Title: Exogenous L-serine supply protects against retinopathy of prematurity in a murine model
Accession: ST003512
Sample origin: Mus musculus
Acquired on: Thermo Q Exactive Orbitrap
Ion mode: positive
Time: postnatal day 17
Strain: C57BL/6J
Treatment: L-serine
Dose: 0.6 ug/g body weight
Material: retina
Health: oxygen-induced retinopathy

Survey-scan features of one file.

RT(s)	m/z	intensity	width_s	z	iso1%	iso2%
442	166.0485	6.1e4	9	-	-	-
442	188.0674	6.1e4	14	-	-	-
442	103.0746	3.3e4	42	-	-	-
442	77.0387	3.1e4	17	-	-	-
442	192.0680	3.0e4	14	-	-	-
446	184.0597	1.2e5	15	-	-	-
446	257.0523	1.1e5	13	-	-	-
446	163.0419	3.5e4	15	-	-	-
447	181.0521	1.2e5	15	-	-	-
447	239.0003	5.3e4	18	-	-	-
447	201.0862	3.4e4	13	-	-	-
447	119.0729	3.1e4	4	-	-	-
448	171.0758	2.2e5	13	1	7	-
448	281.0471	4.3e4	15	-	-	-
448	202.0701	3.9e4	14	-	-	-
448	413.1401	3.8e4	15	-	-	-
448	145.0140	3.6e4	19	-	-	-
448	130.1323	3.1e4	23	-	-	-
448	228.0833	3.0e4	15	-	-	-
450	120.0112	1.7e5	15	-	-	-
450	229.0494	9.2e4	18	-	-	-
450	112.0291	5.4e4	6	-	-	-
450	137.0802	5.4e4	12	-	-	-
450	118.0499	3.0e4	12	-	-	-
451	76.0398	6.3e4	12	-	-	-
451	250.0788	4.6e4	9	-	-	-
451	139.0173	2.9e4	28	-	-	-
452	128.0705	8.8e4	86	-	-	-
452	235.0599	7.4e4	10	-	-	-
452	159.0466	6.3e4	9	-	-	-
452	217.0493	2.7e4	7	-	-	-
454	388.1338	8.4e4	6	-	-	-
454	427.1077	7.4e4	6	-	-	-
454	194.0474	5.1e4	12	-	-	-
454	113.0476	4.9e4	12	-	-	-
454	177.0571	4.6e4	10	-	-	-
454	221.0946	4.2e4	14	-	-	-
454	455.1869	3.5e4	13	-	-	-
454	410.1156	3.4e4	11	-	-	-
454	176.0368	3.1e4	9	-	-	-
455	509.1586	3.7e4	6	-	-	-
455	308.0400	2.7e4	42	-	-	-
456	560.1530	2.1e5	26	1	21	-
456	576.1268	7.2e4	10	-	-	-
456	136.0634	5.0e4	9	-	-	-
456	95.0243	2.6e4	13	-	-	-
458	190.0815	4.2e4	13	-	-	-
459	496.1771	3.1e5	12	1	22	-
459	127.0725	8.2e4	17	-	-	-
459	138.0775	4.2e4	14	-	-	-
459	137.4925	4.1e4	18	-	-	-
459	136.9585	3.6e4	9	-	-	-
460	137.0685	3.1e4	23	-	-	-
460	120.0385	2.7e4	18	-	-	-
460	137.0224	2.6e4	6	-	-	-
461	114.0662	1.1e5	26	-	-	-
461	382.1459	4.4e4	13	-	-	-
463	155.1537	2.0e5	20	1	12	-
463	390.1607	1.9e5	22	-	-	-
463	269.0063	7.3e4	16	-	-	-
463	599.0893	6.4e4	14	-	-	-
463	102.0664	5.9e4	14	-	-	-
463	94.0654	4.4e4	21	-	-	-
463	357.1868	3.2e4	18	-	-	-
463	601.0872	3.1e4	14	-	-	-
464	271.0907	8.1e4	21	-	-	-
464	136.0372	3.4e4	12	-	-	-
464	567.1354	2.6e4	18	-	-	-
465	269.1657	8.4e4	9	-	-	-
467	209.0912	1.6e5	20	1	13	-
467	126.0661	9.3e4	18	-	-	-
467	477.1711	9.2e4	13	1	18	-
467	401.1290	4.2e4	12	-	-	-
467	526.1882	3.3e4	12	-	-	-
467	391.1639	2.9e4	17	-	-	-
467	221.0912	2.7e4	14	-	-	-
468	270.0843	1.3e5	17	-	-	-
468	186.0866	9.2e4	17	-	-	-
468	192.0647	6.8e4	18	-	-	-
468	372.1501	5.2e4	14	-	-	-
468	136.0755	3.5e4	14	-	-	-
468	146.0595	3.3e4	22	-	-	-
468	258.1075	3.2e4	17	-	-	-
468	436.1489	2.7e4	16	-	-	-
468	574.8042	2.7e4	9	-	-	-
469	314.1446	2.4e5	14	1	7	-
469	124.0868	2.2e5	15	-	-	-
469	94.0403	1.4e5	21	-	-	-
469	174.1482	1.4e5	15	1	18	-
469	73.0766	9.2e4	5	-	-	-
469	136.6002	4.8e4	18	-	-	-
469	120.0192	4.7e4	21	-	-	-
469	139.1225	3.7e4	11	-	-	-
469	78.3587	3.5e4	8	-	-	-
469	144.1379	3.1e4	21	-	-	-
469	157.2620	2.6e4	20	-	-	-
469	115.5394	2.5e4	11	-	-	-
471	115.0754	3.3e4	20	-	-	-
473	114.0550	1.1e5	14	-	-	-
473	233.1124	7.6e4	16	-	-	-
